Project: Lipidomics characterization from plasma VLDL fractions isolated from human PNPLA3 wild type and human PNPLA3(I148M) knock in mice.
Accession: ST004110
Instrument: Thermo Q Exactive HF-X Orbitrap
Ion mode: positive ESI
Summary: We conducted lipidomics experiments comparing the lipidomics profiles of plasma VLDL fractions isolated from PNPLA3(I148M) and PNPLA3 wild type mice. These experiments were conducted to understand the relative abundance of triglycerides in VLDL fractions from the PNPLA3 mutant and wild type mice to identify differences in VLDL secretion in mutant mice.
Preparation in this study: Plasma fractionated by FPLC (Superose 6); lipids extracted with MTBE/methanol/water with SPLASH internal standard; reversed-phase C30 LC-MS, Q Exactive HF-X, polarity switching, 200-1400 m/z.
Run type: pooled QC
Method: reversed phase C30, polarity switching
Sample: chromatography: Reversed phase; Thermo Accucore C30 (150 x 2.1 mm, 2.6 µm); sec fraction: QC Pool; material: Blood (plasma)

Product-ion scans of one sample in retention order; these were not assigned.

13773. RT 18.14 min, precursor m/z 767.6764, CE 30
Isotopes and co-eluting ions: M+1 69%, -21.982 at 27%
mz,intensity
737.462,18
731.297,16
615.079,18
540.338,18
386.340,42
384.326,44
368.696,19
217.896,14
212.126,15
210.170,255
136.993,16
111.117,19
111.092,34
105.070,16
97.076,19
83.061,999
62.016,15
61.035,16

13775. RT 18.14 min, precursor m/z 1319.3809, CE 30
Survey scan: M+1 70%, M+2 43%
mz,intensity
1259.674,413
1004.219,429
708.178,999
689.304,461
643.214,355
501.165,349
415.247,410
307.793,415
299.061,458
214.889,328
195.020,496
173.132,558
165.120,298
149.045,323
102.899,300

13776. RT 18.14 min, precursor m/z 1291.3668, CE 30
mz,intensity
783.675,276
708.231,689
675.450,246
640.856,235
359.027,452
335.724,229
299.061,999
285.009,270
239.094,509
225.042,849
204.073,224
187.942,218
167.055,388
149.044,392
134.982,254
121.140,208
107.090,205

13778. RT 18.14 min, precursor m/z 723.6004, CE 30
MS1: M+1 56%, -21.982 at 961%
mz,intensity
723.599,999
701.719,41
495.265,43
361.764,18
161.930,14
138.080,14
75.924,14

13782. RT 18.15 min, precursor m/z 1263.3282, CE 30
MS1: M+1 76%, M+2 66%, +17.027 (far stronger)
mz,intensity
361.025,287
360.028,389
359.027,571
355.069,318
301.058,328
300.061,411
299.061,999
285.009,476
241.091,204
240.095,294
239.094,931
227.039,175
226.042,182
225.042,710
221.084,338
167.055,781
149.045,527
91.058,359

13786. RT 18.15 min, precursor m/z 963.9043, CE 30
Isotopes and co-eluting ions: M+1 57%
mz,intensity
941.123,19
925.588,20
655.553,18
654.357,18
645.627,360
532.939,17
503.845,19
381.383,999
380.878,19
364.356,306
362.388,22
311.667,17
171.046,17
117.139,26
102.102,18
100.112,444
83.086,22
71.058,18

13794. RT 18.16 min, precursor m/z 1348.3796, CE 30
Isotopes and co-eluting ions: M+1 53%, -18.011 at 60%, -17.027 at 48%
mz,intensity
1246.320,416
967.484,537
741.501,425
709.542,873
709.466,795
642.608,538
637.678,431
623.049,375
547.753,365
416.911,381
384.325,999
348.744,378
325.148,398
269.918,409
254.027,405
130.144,416

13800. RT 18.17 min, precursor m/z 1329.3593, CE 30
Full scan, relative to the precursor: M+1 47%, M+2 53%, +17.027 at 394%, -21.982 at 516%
mz,intensity
1185.453,783
1079.751,750
869.423,719
809.939,727
709.826,979
709.752,999
641.570,708
514.495,621
450.306,589
298.358,599
253.154,619
189.816,662
161.848,684
160.204,617
124.058,603
119.073,601

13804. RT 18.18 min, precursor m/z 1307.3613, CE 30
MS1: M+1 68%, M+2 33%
mz,intensity
947.680,629
730.976,588
645.306,600
582.429,534
384.325,999
357.953,627
321.386,574
235.077,545
202.924,586
101.090,481

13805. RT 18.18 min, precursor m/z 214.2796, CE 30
mz,intensity
210.106,999
191.024,348
168.962,65
154.122,78
95.044,56
71.078,53
61.980,61
59.072,53

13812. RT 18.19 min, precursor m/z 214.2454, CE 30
mz,intensity
191.024,999
161.837,222
154.122,187
123.008,156
76.987,148

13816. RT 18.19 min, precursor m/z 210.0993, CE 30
mz,intensity
168.077,999

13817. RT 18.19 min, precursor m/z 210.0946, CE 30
mz,intensity
202.035,186
193.134,372
168.076,999
139.827,187
127.058,180
94.889,139
82.060,193
76.958,165
59.050,243

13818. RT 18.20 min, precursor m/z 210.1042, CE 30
mz,intensity
193.133,364
192.033,176
188.211,164
168.077,999
62.960,147

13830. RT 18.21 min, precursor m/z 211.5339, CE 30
mz,intensity
190.197,220
161.875,296
149.060,672
147.050,354
128.019,999
110.009,295
105.034,263
91.100,199
90.005,198
89.060,474
86.993,190
65.016,219

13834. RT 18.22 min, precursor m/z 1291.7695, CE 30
mz,intensity
744.526,121
699.297,208
676.944,134
360.027,201
359.028,510
356.071,136
355.069,497
344.975,220
300.062,224
299.061,884
285.009,442
240.094,131
239.094,999
225.043,792
221.084,416
167.055,647
149.045,501
91.058,156

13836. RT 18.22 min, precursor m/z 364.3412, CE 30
mz,intensity
356.977,265
336.068,263
212.868,303
192.052,251
151.096,407
92.902,291
92.899,251
89.060,999
58.054,243

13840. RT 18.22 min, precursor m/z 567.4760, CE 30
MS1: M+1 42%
mz,intensity
540.132,284
427.000,307
423.918,331
345.004,282
255.743,292
236.960,258
164.059,287
108.002,276
88.035,252
69.077,249
69.045,999
53.995,229

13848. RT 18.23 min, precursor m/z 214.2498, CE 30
mz,intensity
214.252,248
191.024,999
154.122,226
95.086,239
85.035,192

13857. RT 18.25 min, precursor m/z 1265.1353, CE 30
mz,intensity
361.025,586
360.028,398
359.028,407
357.066,362
301.057,680
300.061,580
299.061,999
285.009,488
241.091,426
240.094,547
239.094,958
226.042,361
225.042,939
221.084,378
169.052,353
167.055,941
149.045,640
91.058,522

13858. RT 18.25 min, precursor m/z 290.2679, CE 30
mz,intensity
290.268,999
242.248,198
145.907,54
122.081,78
74.061,66

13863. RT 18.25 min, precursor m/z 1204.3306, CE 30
mz,intensity
706.728,222
361.026,239
360.028,269
359.028,820
356.070,169
355.069,418
344.975,194
301.057,223
300.062,196
299.061,999
286.009,173
285.009,358
239.094,934
225.042,731
221.084,314
167.055,745
149.045,457
91.058,371

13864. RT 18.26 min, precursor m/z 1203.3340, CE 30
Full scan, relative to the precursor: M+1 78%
mz,intensity
708.910,154
415.037,127
360.028,265
359.028,567
355.069,365
344.976,153
300.063,177
299.061,999
285.009,303
281.051,155
240.095,148
239.094,880
225.042,660
222.084,113
221.084,362
167.055,559
149.045,363
91.058,373

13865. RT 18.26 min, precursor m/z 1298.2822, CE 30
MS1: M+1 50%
mz,intensity
1287.120,92
783.529,99
747.702,106
687.113,100
602.239,86
503.487,91
491.717,89
430.187,93
306.846,96
270.938,91
210.021,999
210.008,461
210.002,137

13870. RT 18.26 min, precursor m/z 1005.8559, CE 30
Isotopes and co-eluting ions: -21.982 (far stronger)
mz,intensity
1005.853,999
705.590,614
699.869,112
638.184,73
491.282,78
446.017,71
270.032,58
84.919,71

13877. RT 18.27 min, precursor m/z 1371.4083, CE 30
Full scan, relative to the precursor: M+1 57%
mz,intensity
1242.120,76
1202.465,66
1133.927,70
927.873,78
701.140,131
369.999,70
307.330,56
265.305,64
261.162,57
244.776,81
234.163,63
191.878,63
112.095,90
111.092,999

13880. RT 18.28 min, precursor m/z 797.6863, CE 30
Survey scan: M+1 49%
mz,intensity
699.798,17
699.738,15
636.171,14
554.470,12
384.327,16
234.036,11
197.081,19
180.891,11
135.919,11
123.020,13
114.984,10
113.107,17
111.092,12
97.076,999
96.068,11

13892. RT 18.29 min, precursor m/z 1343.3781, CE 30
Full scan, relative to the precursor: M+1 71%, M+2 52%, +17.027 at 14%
mz,intensity
959.518,309
906.183,315
708.456,999
545.926,290
545.485,364
504.440,296
335.019,316

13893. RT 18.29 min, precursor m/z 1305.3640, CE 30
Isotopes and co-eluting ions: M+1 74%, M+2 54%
mz,intensity
1071.311,216
919.279,261
875.747,224
854.985,241
699.370,259
488.843,238
426.244,244
360.029,293
359.028,737
355.069,999
344.977,290
299.061,944
285.009,883
239.094,345
225.043,302
167.055,496
149.045,272
145.012,213

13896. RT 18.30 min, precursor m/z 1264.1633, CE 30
mz,intensity
361.025,396
360.028,314
359.027,457
355.069,241
301.058,550
300.061,500
299.061,909
287.006,257
286.009,232
285.009,357
241.091,298
240.094,407
239.094,999
225.042,697
221.084,331
167.055,757
149.045,524
91.058,392
